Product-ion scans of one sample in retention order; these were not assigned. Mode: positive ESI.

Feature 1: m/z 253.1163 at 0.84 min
97.062 / 16.7, 110.073 / 15.2, 131.979 / 14.7, 139.048 / 28.4, 195.098 / 20.8, 204.101 / 19.3, 208.041 / 21.8, 217.939 / 14.7, 234.955 / 30.0, 253.118 / 100.0

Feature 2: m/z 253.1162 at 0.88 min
97.056 / 29.4, 110.069 / 17.5, 198.925 / 18.9, 209.070 / 25.2, 209.947 / 23.8, 212.061 / 34.3, 216.944 / 17.5, 234.110 / 18.9, 234.952 / 30.1, 253.116 / 100.0

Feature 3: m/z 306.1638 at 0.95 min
113.060 / 72.2, 132.116 / 50.0, 175.076 / 98.6, 207.019 / 44.4, 219.136 / 83.3, 253.992 / 65.3, 284.930 / 47.2, 285.018 / 47.2, 288.154 / 100.0, 299.893 / 62.5

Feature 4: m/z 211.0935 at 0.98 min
98.103 / 22.7, 107.050 / 18.2, 143.969 / 15.9, 149.061 / 17.4, 160.040 / 23.5, 167.046 / 18.2, 185.118 / 23.5, 193.126 / 18.9, 211.094 / 100.0

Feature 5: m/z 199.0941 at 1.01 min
93.072 / 22.7, 95.048 / 17.0, 97.968 / 23.4, 126.968 / 19.9, 153.088 / 18.4, 159.962 / 23.4, 174.994 / 20.6, 178.060 / 25.5, 187.906 / 21.3, 199.093 / 100.0

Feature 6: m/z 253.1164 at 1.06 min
120.080 / 28.4, 151.163 / 17.1, 166.088 / 23.0, 188.070 / 15.8, 219.022 / 14.0, 219.931 / 14.4, 234.952 / 23.9, 235.110 / 22.5, 236.070 / 15.8, 253.117 / 100.0

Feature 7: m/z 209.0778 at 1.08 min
132.102 / 23.7, 149.059 / 23.7, 179.072 / 12.6, 193.070 / 11.9, 193.103 / 14.1, 209.077 / 100.0

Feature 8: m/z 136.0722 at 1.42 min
101.230 / 10.9, 136.072 / 100.0

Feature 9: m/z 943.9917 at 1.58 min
428.717 / 5.3, 502.171 / 10.7, 582.545 / 7.5, 610.545 / 15.5, 712.947 / 13.4, 720.496 / 18.7, 771.769 / 6.4, 782.756 / 5.9, 877.600 / 11.8, 943.992 / 100.0

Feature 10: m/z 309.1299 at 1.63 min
169.018 / 23.0, 214.930 / 15.9, 228.898 / 23.0, 252.822 / 32.7, 270.080 / 22.1, 272.139 / 16.8, 275.884 / 19.5, 290.874 / 22.1, 309.131 / 100.0

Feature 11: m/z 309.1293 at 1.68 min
74.951 / 17.9, 169.080 / 16.7, 181.049 / 16.7, 185.105 / 17.3, 195.076 / 18.5, 211.099 / 16.1, 278.978 / 16.1, 291.261 / 19.1, 291.897 / 17.3, 309.129 / 100.0

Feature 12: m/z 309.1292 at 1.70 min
135.043 / 20.4, 139.050 / 25.3, 185.121 / 23.2, 243.859 / 16.2, 247.086 / 16.9, 249.018 / 17.6, 280.120 / 20.4, 288.001 / 23.2, 293.111 / 21.8, 309.131 / 100.0

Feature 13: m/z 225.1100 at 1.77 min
105.028 / 24.1, 149.094 / 29.3, 149.135 / 21.6, 159.967 / 29.3, 177.968 / 19.8, 195.037 / 16.4, 197.129 / 27.6, 203.007 / 31.9, 205.035 / 13.8, 225.108 / 100.0

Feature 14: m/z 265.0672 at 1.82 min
84.957 / 23.3, 181.039 / 22.4, 183.032 / 26.7, 184.120 / 31.9, 191.127 / 19.8, 199.144 / 18.1, 224.103 / 18.1, 229.082 / 20.7, 242.093 / 24.1, 265.065 / 100.0

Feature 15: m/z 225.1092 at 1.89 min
99.048 / 31.1, 105.034 / 24.3, 115.982 / 19.6, 159.044 / 18.2, 159.975 / 15.5, 184.063 / 19.6, 185.045 / 23.0, 206.976 / 18.9, 209.151 / 14.9, 225.110 / 100.0

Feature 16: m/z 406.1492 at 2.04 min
104.068 / 36.5, 163.045 / 22.9, 208.055 / 28.0, 222.113 / 26.3, 240.065 / 26.3, 303.084 / 100.0, 313.120 / 26.3, 366.244 / 33.1, 387.129 / 23.7, 406.147 / 25.4

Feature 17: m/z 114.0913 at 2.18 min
113.060 / 27.1, 113.962 / 17.8, 114.091 / 100.0

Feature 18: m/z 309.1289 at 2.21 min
154.064 / 27.3, 235.040 / 23.9, 250.028 / 24.8, 266.953 / 24.8, 267.057 / 24.8, 269.076 / 35.9, 277.086 / 25.6, 283.997 / 23.1, 289.995 / 25.6, 309.132 / 100.0

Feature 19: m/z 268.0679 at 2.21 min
159.052 / 30.7, 170.070 / 26.0, 173.097 / 26.8, 185.079 / 45.7, 185.121 / 29.9, 200.978 / 26.0, 209.115 / 50.4, 251.125 / 32.3, 261.064 / 53.6, 268.071 / 100.0

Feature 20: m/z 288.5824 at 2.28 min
139.053 / 60.4, 161.017 / 35.4, 183.065 / 41.4, 185.081 / 54.3, 233.069 / 36.2, 242.174 / 56.1, 259.069 / 72.4, 268.072 / 100.0, 268.189 / 32.8, 277.076 / 49.1

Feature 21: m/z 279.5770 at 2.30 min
95.063 / 23.8, 185.082 / 100.0, 195.068 / 33.9, 223.052 / 22.6, 223.123 / 23.2, 230.054 / 26.2, 259.062 / 30.3, 268.073 / 45.8, 269.027 / 32.2, 277.070 / 28.6

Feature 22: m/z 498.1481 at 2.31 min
166.059 / 50.7, 169.044 / 47.9, 185.078 / 71.8, 209.085 / 85.9, 241.142 / 77.4, 256.072 / 49.3, 269.072 / 50.7, 283.154 / 100.0, 299.119 / 57.8, 371.929 / 49.3

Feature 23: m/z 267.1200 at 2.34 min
137.125 / 15.5, 142.071 / 27.6, 179.066 / 19.0, 183.051 / 39.6, 189.046 / 18.1, 205.121 / 34.5, 215.096 / 24.1, 227.232 / 14.7, 249.146 / 16.4, 267.117 / 100.0

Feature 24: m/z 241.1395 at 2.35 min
132.111 / 19.5, 153.086 / 13.4, 162.092 / 12.2, 177.092 / 17.1, 211.988 / 14.6, 223.101 / 15.9, 235.043 / 14.0, 241.142 / 100.0

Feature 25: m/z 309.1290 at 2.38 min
94.031 / 17.2, 115.074 / 16.6, 234.137 / 16.0, 239.975 / 16.0, 251.118 / 27.6, 266.056 / 16.6, 281.074 / 19.6, 286.095 / 16.6, 307.143 / 22.1, 309.132 / 100.0

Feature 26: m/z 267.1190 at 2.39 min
91.052 / 15.4, 135.041 / 16.0, 173.018 / 20.7, 181.020 / 17.5, 195.126 / 21.8, 203.104 / 16.0, 227.112 / 18.6, 230.933 / 16.5, 265.063 / 19.2, 267.119 / 100.0

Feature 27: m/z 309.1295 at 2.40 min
143.115 / 14.4, 205.021 / 16.9, 223.090 / 16.9, 243.138 / 11.8, 249.036 / 11.3, 249.071 / 12.8, 265.079 / 15.9, 268.152 / 11.3, 291.186 / 11.8, 309.133 / 100.0

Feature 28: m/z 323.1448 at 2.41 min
138.024 / 20.8, 189.122 / 12.7, 199.147 / 13.2, 199.203 / 12.3, 214.075 / 13.7, 268.964 / 15.6, 275.044 / 18.4, 289.110 / 14.6, 306.163 / 12.3, 323.147 / 100.0

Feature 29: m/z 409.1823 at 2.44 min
232.143 / 16.1, 251.071 / 13.5, 263.137 / 12.6, 268.113 / 13.9, 305.137 / 17.0, 350.207 / 12.6, 393.214 / 14.8, 393.278 / 12.6, 407.180 / 13.0, 409.183 / 100.0

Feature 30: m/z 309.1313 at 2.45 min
102.093 / 19.9, 125.095 / 19.3, 173.115 / 15.1, 191.155 / 16.3, 211.059 / 19.9, 242.980 / 16.9, 249.115 / 16.3, 307.113 / 27.1, 307.149 / 16.9, 309.131 / 100.0

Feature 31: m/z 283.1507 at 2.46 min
129.053 / 5.7, 209.114 / 7.2, 211.102 / 5.8, 249.159 / 5.3, 255.059 / 6.0, 264.191 / 5.5, 265.138 / 10.4, 268.090 / 6.7, 281.094 / 7.5, 283.150 / 100.0

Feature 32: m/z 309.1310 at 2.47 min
101.055 / 26.8, 116.071 / 29.5, 215.058 / 33.9, 245.111 / 25.0, 253.081 / 29.5, 281.054 / 25.9, 291.156 / 36.6, 294.160 / 30.3, 307.110 / 42.0, 309.132 / 100.0

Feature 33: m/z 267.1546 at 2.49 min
98.976 / 24.3, 99.042 / 20.8, 112.090 / 25.7, 143.105 / 24.3, 171.114 / 21.5, 175.073 / 25.0, 179.072 / 19.4, 203.070 / 20.8, 249.112 / 55.6, 267.159 / 100.0

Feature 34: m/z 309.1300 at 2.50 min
105.066 / 28.6, 111.080 / 27.1, 121.041 / 24.3, 143.003 / 23.6, 189.002 / 27.9, 193.065 / 25.0, 207.142 / 25.0, 295.970 / 33.6, 307.124 / 27.1, 309.130 / 100.0

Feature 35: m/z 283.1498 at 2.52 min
116.990 / 11.5, 156.045 / 10.7, 175.115 / 16.0, 191.065 / 13.6, 206.075 / 11.5, 236.081 / 18.3, 251.087 / 17.7, 265.143 / 24.9, 266.166 / 12.4, 283.153 / 100.0

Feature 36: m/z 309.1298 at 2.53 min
155.106 / 27.4, 160.083 / 23.8, 231.127 / 24.4, 256.171 / 19.5, 266.917 / 17.1, 288.099 / 19.5, 291.122 / 20.7, 294.797 / 19.5, 298.095 / 21.3, 309.129 / 100.0

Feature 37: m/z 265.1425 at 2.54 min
159.115 / 70.8, 165.091 / 85.4, 167.046 / 100.0, 183.119 / 73.2, 187.110 / 68.3, 193.043 / 68.3, 202.050 / 95.1, 205.089 / 87.8, 231.209 / 73.2, 247.092 / 78.1

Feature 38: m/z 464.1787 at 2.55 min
139.049 / 64.6, 163.035 / 64.6, 265.147 / 100.0, 267.162 / 68.8, 287.079 / 70.8, 332.133 / 75.0, 335.083 / 77.1, 423.087 / 75.0, 425.113 / 66.7, 462.652 / 66.7

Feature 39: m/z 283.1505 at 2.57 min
169.106 / 15.2, 187.120 / 23.0, 189.090 / 14.7, 223.096 / 15.7, 225.111 / 18.1, 230.111 / 14.7, 265.140 / 23.0, 265.164 / 25.0, 266.133 / 14.2, 283.149 / 100.0

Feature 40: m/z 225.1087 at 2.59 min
93.076 / 81.8, 113.022 / 100.0, 125.093 / 90.9, 143.110 / 72.7, 178.082 / 75.8, 179.136 / 72.7, 197.084 / 97.0, 206.035 / 69.7, 206.982 / 69.7, 207.135 / 87.9

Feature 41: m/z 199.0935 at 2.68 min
85.067 / 7.2, 109.068 / 8.8, 112.083 / 10.2, 124.097 / 6.9, 137.057 / 8.8, 139.077 / 5.5, 155.039 / 7.2, 156.964 / 8.5, 181.089 / 13.5, 199.095 / 100.0

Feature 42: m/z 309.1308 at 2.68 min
90.019 / 20.6, 123.116 / 17.6, 163.073 / 16.6, 184.068 / 16.6, 207.145 / 16.6, 261.102 / 18.6, 271.157 / 16.1, 290.158 / 17.1, 301.152 / 17.1, 309.133 / 100.0

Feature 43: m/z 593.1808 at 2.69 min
137.067 / 30.6, 182.066 / 23.8, 303.091 / 21.8, 309.132 / 39.5, 317.107 / 28.6, 323.121 / 21.8, 333.084 / 21.1, 337.114 / 23.8, 440.720 / 22.4, 593.185 / 100.0

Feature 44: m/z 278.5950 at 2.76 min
97.050 / 92.1, 113.062 / 92.1, 125.100 / 89.5, 151.075 / 84.2, 177.052 / 94.7, 211.076 / 100.0, 249.144 / 94.7, 258.058 / 89.5, 267.090 / 94.7, 276.095 / 92.1

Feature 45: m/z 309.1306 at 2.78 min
151.065 / 13.7, 158.991 / 23.7, 193.084 / 25.3, 200.056 / 14.5, 218.159 / 18.3, 223.108 / 15.8, 277.075 / 12.9, 290.091 / 15.4, 293.142 / 18.7, 309.132 / 100.0

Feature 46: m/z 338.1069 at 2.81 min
115.072 / 77.8, 146.995 / 77.8, 161.067 / 68.9, 175.094 / 77.8, 189.125 / 82.2, 227.058 / 68.9, 247.076 / 75.5, 274.100 / 86.6, 328.112 / 71.1, 338.107 / 100.0

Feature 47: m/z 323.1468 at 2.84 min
98.972 / 25.0, 138.045 / 25.0, 141.092 / 25.0, 250.156 / 25.9, 283.059 / 27.7, 293.126 / 36.6, 301.055 / 25.0, 303.108 / 32.2, 305.131 / 49.1, 323.145 / 100.0

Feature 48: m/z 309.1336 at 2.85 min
181.028 / 28.7, 181.049 / 30.3, 195.012 / 24.6, 216.108 / 32.0, 223.099 / 28.7, 231.072 / 25.4, 258.087 / 28.7, 275.162 / 45.1, 307.152 / 60.6, 309.135 / 100.0

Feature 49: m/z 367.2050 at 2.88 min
97.099 / 24.3, 219.127 / 18.8, 236.141 / 75.7, 250.951 / 19.3, 265.163 / 20.4, 313.930 / 21.5, 331.182 / 21.0, 349.129 / 19.9, 365.189 / 40.9, 367.204 / 100.0

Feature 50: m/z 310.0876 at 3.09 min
95.063 / 100.0, 113.100 / 78.0, 180.142 / 82.9, 183.094 / 87.8, 211.080 / 95.1, 215.099 / 92.7, 231.088 / 90.2, 293.065 / 85.4, 308.158 / 87.8, 310.085 / 90.2

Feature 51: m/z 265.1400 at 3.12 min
194.015 / 10.9, 205.077 / 11.6, 207.099 / 11.2, 209.117 / 22.1, 214.052 / 10.5, 227.057 / 10.9, 239.093 / 10.9, 247.126 / 10.9, 249.147 / 10.2, 265.142 / 100.0

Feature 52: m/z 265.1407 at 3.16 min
107.050 / 14.8, 191.103 / 9.4, 205.085 / 14.8, 231.143 / 7.3, 246.079 / 10.2, 247.068 / 8.6, 257.115 / 12.8, 259.060 / 7.0, 263.128 / 9.4, 265.140 / 100.0

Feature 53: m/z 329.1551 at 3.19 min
143.105 / 9.9, 150.056 / 10.7, 165.069 / 12.0, 171.113 / 9.7, 211.081 / 9.9, 235.107 / 10.2, 253.086 / 9.7, 285.099 / 10.7, 301.094 / 8.6, 329.158 / 100.0

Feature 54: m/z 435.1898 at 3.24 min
93.068 / 28.0, 107.048 / 38.4, 139.052 / 59.2, 273.138 / 29.6, 313.000 / 28.8, 351.867 / 32.0, 358.167 / 30.4, 379.169 / 30.4, 433.212 / 40.8, 435.192 / 100.0

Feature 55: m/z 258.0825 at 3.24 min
101.060 / 82.0, 137.095 / 100.0, 151.075 / 64.0, 164.048 / 68.0, 179.043 / 80.0, 205.035 / 84.0, 225.148 / 62.0, 247.073 / 66.0, 249.062 / 72.0, 258.082 / 66.0

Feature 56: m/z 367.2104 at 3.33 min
133.090 / 12.2, 170.019 / 14.6, 218.101 / 13.9, 251.123 / 19.5, 252.127 / 11.8, 344.192 / 13.9, 349.135 / 12.2, 349.200 / 13.2, 365.199 / 17.1, 367.208 / 100.0

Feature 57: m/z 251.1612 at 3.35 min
124.011 / 13.3, 133.102 / 12.9, 153.094 / 12.9, 186.043 / 11.0, 186.925 / 11.8, 193.046 / 11.8, 205.124 / 13.3, 217.079 / 11.4, 247.080 / 11.0, 251.162 / 100.0

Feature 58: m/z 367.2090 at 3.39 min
123.041 / 9.6, 168.111 / 7.3, 236.116 / 7.5, 251.071 / 7.5, 251.125 / 25.8, 309.169 / 13.9, 349.203 / 11.3, 365.146 / 10.7, 365.193 / 21.3, 367.208 / 100.0

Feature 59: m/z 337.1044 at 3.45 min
153.101 / 19.2, 176.105 / 17.4, 189.081 / 23.3, 190.091 / 22.1, 229.001 / 16.3, 240.846 / 16.3, 250.087 / 19.8, 335.183 / 24.4, 335.232 / 17.4, 337.103 / 100.0

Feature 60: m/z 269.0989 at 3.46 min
83.084 / 7.4, 109.060 / 8.1, 149.094 / 8.1, 155.103 / 8.1, 196.093 / 7.4, 197.022 / 7.9, 222.107 / 7.4, 253.120 / 8.4, 267.158 / 8.4, 269.100 / 100.0

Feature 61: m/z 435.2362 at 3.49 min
103.077 / 9.7, 239.127 / 10.0, 275.103 / 9.4, 305.185 / 15.0, 307.166 / 11.2, 359.219 / 10.3, 380.170 / 11.2, 415.184 / 11.6, 432.742 / 11.9, 435.238 / 100.0

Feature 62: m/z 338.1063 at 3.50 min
123.116 / 65.0, 175.091 / 90.0, 230.092 / 82.5, 242.942 / 70.0, 263.011 / 82.5, 295.046 / 70.0, 295.124 / 100.0, 302.903 / 67.5, 336.096 / 70.0, 338.107 / 72.5

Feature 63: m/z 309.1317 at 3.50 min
121.100 / 21.3, 156.069 / 16.6, 225.087 / 19.5, 237.093 / 20.7, 247.091 / 17.7, 291.156 / 21.3, 292.128 / 18.3, 292.888 / 17.2, 307.184 / 20.7, 309.131 / 100.0

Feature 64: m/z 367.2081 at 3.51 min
139.048 / 15.1, 165.088 / 16.0, 183.105 / 19.1, 201.065 / 17.3, 263.079 / 15.1, 304.980 / 15.1, 357.116 / 25.8, 365.133 / 31.6, 365.193 / 49.3, 367.208 / 100.0

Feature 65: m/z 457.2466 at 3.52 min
109.082 / 7.9, 133.081 / 15.1, 166.092 / 10.4, 181.046 / 9.2, 301.180 / 8.2, 384.125 / 8.7, 391.076 / 10.2, 393.190 / 7.9, 455.249 / 13.9, 457.253 / 100.0

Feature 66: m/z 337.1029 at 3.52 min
184.073 / 17.0, 228.124 / 17.6, 234.088 / 17.6, 238.106 / 16.5, 303.170 / 14.9, 309.181 / 14.9, 317.100 / 17.6, 320.224 / 15.4, 335.180 / 26.1, 337.105 / 100.0

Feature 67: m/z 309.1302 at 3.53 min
85.098 / 15.1, 93.074 / 16.1, 101.019 / 16.7, 141.085 / 17.2, 196.034 / 18.8, 205.118 / 16.1, 236.103 / 20.8, 292.159 / 18.8, 307.155 / 21.9, 309.133 / 100.0

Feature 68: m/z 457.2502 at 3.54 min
96.091 / 17.8, 103.071 / 18.3, 133.084 / 17.8, 221.096 / 22.8, 261.122 / 17.2, 330.024 / 22.2, 362.276 / 18.3, 439.037 / 19.4, 455.234 / 41.1, 457.253 / 100.0

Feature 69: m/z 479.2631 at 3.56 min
147.101 / 9.8, 194.090 / 10.6, 202.106 / 10.3, 254.140 / 10.1, 305.147 / 11.5, 366.210 / 9.8, 468.773 / 16.4, 476.258 / 10.1, 477.256 / 15.8, 479.264 / 100.0

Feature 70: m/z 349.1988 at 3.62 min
99.085 / 26.0, 166.059 / 26.0, 189.114 / 24.4, 197.073 / 27.5, 227.124 / 22.9, 280.907 / 26.0, 289.168 / 22.9, 333.201 / 28.2, 347.173 / 31.3, 349.200 / 100.0

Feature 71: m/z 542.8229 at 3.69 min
147.100 / 89.6, 175.113 / 41.9, 179.077 / 40.7, 183.062 / 46.5, 239.100 / 45.3, 391.183 / 39.5, 451.175 / 47.7, 463.255 / 40.7, 485.221 / 39.5, 542.822 / 100.0

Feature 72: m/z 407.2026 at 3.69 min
227.112 / 18.4, 251.129 / 32.3, 252.127 / 20.3, 253.177 / 24.0, 262.121 / 22.2, 286.152 / 19.0, 292.909 / 21.5, 307.859 / 19.6, 319.018 / 19.6, 407.204 / 100.0

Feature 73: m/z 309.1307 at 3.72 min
123.116 / 22.4, 155.103 / 21.6, 165.121 / 24.8, 208.138 / 24.8, 228.046 / 28.8, 231.191 / 22.4, 290.216 / 22.4, 293.205 / 26.4, 307.210 / 23.2, 309.129 / 100.0

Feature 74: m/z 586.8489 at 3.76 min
89.057 / 78.6, 147.101 / 85.7, 221.130 / 71.4, 235.153 / 80.4, 363.152 / 100.0, 370.260 / 67.9, 411.113 / 62.5, 483.738 / 62.5, 575.185 / 67.9, 584.387 / 78.6

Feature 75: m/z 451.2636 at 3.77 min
123.078 / 14.0, 237.117 / 45.3, 251.124 / 22.2, 265.114 / 13.2, 289.060 / 13.6, 305.070 / 14.4, 413.215 / 23.5, 414.210 / 18.1, 449.251 / 25.5, 451.265 / 100.0

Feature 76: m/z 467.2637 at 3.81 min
153.096 / 19.4, 161.095 / 19.9, 187.096 / 17.7, 189.085 / 17.2, 251.122 / 23.7, 278.051 / 18.3, 294.226 / 19.4, 295.115 / 18.3, 465.238 / 38.2, 467.267 / 100.0

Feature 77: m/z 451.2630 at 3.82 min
86.096 / 11.0, 143.105 / 15.8, 195.097 / 11.0, 249.150 / 10.4, 268.084 / 10.4, 335.186 / 13.0, 431.245 / 10.2, 449.210 / 11.9, 449.254 / 22.0, 451.266 / 100.0

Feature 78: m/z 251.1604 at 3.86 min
135.071 / 8.3, 157.109 / 11.2, 217.041 / 11.2, 221.093 / 10.6, 223.097 / 9.9, 231.055 / 8.9, 234.957 / 8.6, 238.018 / 9.6, 247.039 / 8.6, 251.163 / 100.0

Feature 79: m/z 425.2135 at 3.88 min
183.101 / 30.8, 195.097 / 11.4, 217.143 / 11.4, 309.124 / 12.1, 319.146 / 13.5, 364.219 / 12.8, 423.158 / 18.3, 423.201 / 18.3, 423.232 / 28.2, 425.215 / 100.0

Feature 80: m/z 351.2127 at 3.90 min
222.101 / 24.8, 223.129 / 20.9, 251.124 / 20.9, 261.160 / 30.2, 309.977 / 24.8, 315.149 / 24.0, 336.093 / 27.9, 340.184 / 21.7, 349.197 / 46.5, 351.210 / 100.0

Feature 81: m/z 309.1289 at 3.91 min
117.091 / 19.9, 133.106 / 19.9, 169.008 / 19.3, 174.063 / 23.0, 187.077 / 24.2, 205.101 / 21.7, 235.135 / 23.6, 259.077 / 25.5, 307.262 / 19.9, 309.131 / 100.0

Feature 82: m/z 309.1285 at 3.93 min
109.068 / 25.4, 115.076 / 24.6, 153.076 / 24.6, 163.040 / 31.3, 165.131 / 27.6, 236.055 / 23.1, 251.118 / 29.1, 271.209 / 31.3, 289.212 / 33.6, 309.132 / 100.0

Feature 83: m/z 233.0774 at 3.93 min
133.001 / 16.3, 167.948 / 13.9, 181.063 / 17.3, 187.112 / 15.3, 209.067 / 13.9, 214.078 / 14.4, 223.066 / 14.9, 224.106 / 14.4, 231.033 / 18.8, 233.076 / 100.0

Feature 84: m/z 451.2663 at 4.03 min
135.087 / 11.8, 137.022 / 12.5, 245.139 / 17.6, 335.182 / 55.6, 336.198 / 12.2, 352.214 / 14.0, 377.191 / 12.9, 409.693 / 12.9, 449.255 / 25.4, 451.268 / 100.0

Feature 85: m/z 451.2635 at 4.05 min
151.114 / 9.7, 209.077 / 28.9, 236.086 / 11.3, 243.039 / 11.5, 245.143 / 12.9, 265.103 / 20.2, 267.118 / 11.3, 335.185 / 36.2, 449.252 / 15.2, 451.267 / 100.0

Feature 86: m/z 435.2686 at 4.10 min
145.101 / 11.5, 213.129 / 11.2, 227.133 / 10.8, 243.123 / 11.5, 300.113 / 11.9, 319.142 / 10.5, 333.204 / 11.2, 397.185 / 11.2, 419.236 / 11.5, 435.271 / 100.0

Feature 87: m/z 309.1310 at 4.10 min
107.083 / 18.9, 119.082 / 14.9, 140.107 / 17.1, 177.129 / 14.3, 181.087 / 16.6, 204.087 / 18.9, 227.142 / 15.4, 233.108 / 19.4, 293.198 / 16.6, 309.130 / 100.0

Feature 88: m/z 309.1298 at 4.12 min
93.070 / 20.8, 98.974 / 17.2, 149.059 / 14.1, 189.147 / 14.1, 205.083 / 15.6, 221.045 / 16.7, 230.897 / 24.5, 264.913 / 14.6, 307.192 / 18.2, 309.133 / 100.0

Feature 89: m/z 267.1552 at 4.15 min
95.084 / 16.6, 101.057 / 14.9, 147.104 / 17.1, 166.085 / 16.6, 180.107 / 17.1, 199.079 / 17.1, 211.058 / 17.7, 225.162 / 14.9, 237.087 / 18.3, 267.158 / 100.0

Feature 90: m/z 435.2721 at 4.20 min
140.117 / 15.2, 144.110 / 17.7, 206.080 / 19.1, 247.135 / 18.1, 265.069 / 16.2, 340.128 / 14.7, 417.267 / 24.5, 433.218 / 19.1, 433.254 / 40.2, 435.272 / 100.0

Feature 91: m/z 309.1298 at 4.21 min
113.060 / 27.9, 186.114 / 33.3, 209.110 / 31.5, 227.115 / 35.1, 256.091 / 27.9, 275.202 / 31.5, 293.007 / 30.6, 307.158 / 41.4, 307.192 / 30.6, 309.134 / 100.0

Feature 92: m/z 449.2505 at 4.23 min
139.048 / 26.7, 223.081 / 27.6, 227.001 / 26.7, 245.136 / 26.7, 333.173 / 53.5, 364.215 / 27.6, 391.204 / 37.9, 422.713 / 27.6, 447.231 / 33.6, 449.251 / 100.0

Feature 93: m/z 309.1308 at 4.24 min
139.072 / 27.0, 189.126 / 36.0, 207.099 / 32.4, 222.083 / 29.7, 265.192 / 28.8, 268.116 / 43.2, 271.131 / 30.6, 293.220 / 61.3, 298.108 / 29.7, 309.132 / 100.0

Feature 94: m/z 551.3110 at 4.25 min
104.105 / 31.3, 135.113 / 31.3, 141.097 / 29.6, 267.168 / 31.3, 290.962 / 34.8, 309.171 / 40.0, 337.107 / 39.1, 409.204 / 33.9, 431.236 / 32.2, 549.311 / 100.0

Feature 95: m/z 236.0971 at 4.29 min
95.048 / 61.3, 121.109 / 56.4, 161.057 / 53.2, 171.100 / 58.1, 172.137 / 54.8, 191.033 / 50.0, 218.148 / 79.1, 226.096 / 56.4, 227.055 / 80.7, 236.099 / 100.0

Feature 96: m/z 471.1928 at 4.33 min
209.048 / 19.6, 209.084 / 20.6, 227.059 / 29.1, 241.111 / 19.0, 245.068 / 45.5, 263.083 / 32.8, 319.115 / 29.6, 407.148 / 20.6, 469.222 / 22.2, 471.190 / 100.0

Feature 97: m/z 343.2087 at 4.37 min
111.017 / 16.2, 152.095 / 21.6, 181.124 / 15.6, 246.138 / 19.2, 272.937 / 16.8, 283.088 / 17.4, 299.141 / 15.6, 320.991 / 16.2, 327.165 / 20.4, 343.210 / 100.0

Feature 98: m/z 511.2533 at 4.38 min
162.098 / 28.1, 181.052 / 24.2, 226.114 / 30.5, 245.064 / 24.2, 251.093 / 24.2, 265.066 / 25.0, 271.098 / 25.8, 401.156 / 26.6, 463.247 / 24.2, 511.251 / 100.0

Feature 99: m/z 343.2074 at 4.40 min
121.067 / 29.1, 163.072 / 25.4, 173.079 / 20.9, 269.040 / 26.1, 278.117 / 26.9, 314.993 / 21.6, 316.157 / 29.1, 332.140 / 25.4, 341.691 / 20.9, 343.209 / 100.0

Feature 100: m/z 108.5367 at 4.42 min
89.506 / 31.6, 90.948 / 19.3, 94.623 / 35.9, 97.510 / 32.4, 98.510 / 100.0

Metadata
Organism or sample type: Homo sapiens
Mass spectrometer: maXis
Study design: Healthy volunteers wore silver-threaded (X-Static) and non-silver T-shirts in alternating phases over about 11 weeks. Skin swabs from armpits, chest and back, plus shirt swabs, were profiled by LC-MS/MS to see how silver clothing changes skin chemistry and microbiome.
Material: skin swab, upper back
Clinical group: healthy
Method: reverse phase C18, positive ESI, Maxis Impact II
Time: Week 5
Title: Lululemon clothes study
Keywords: clothes, beauty
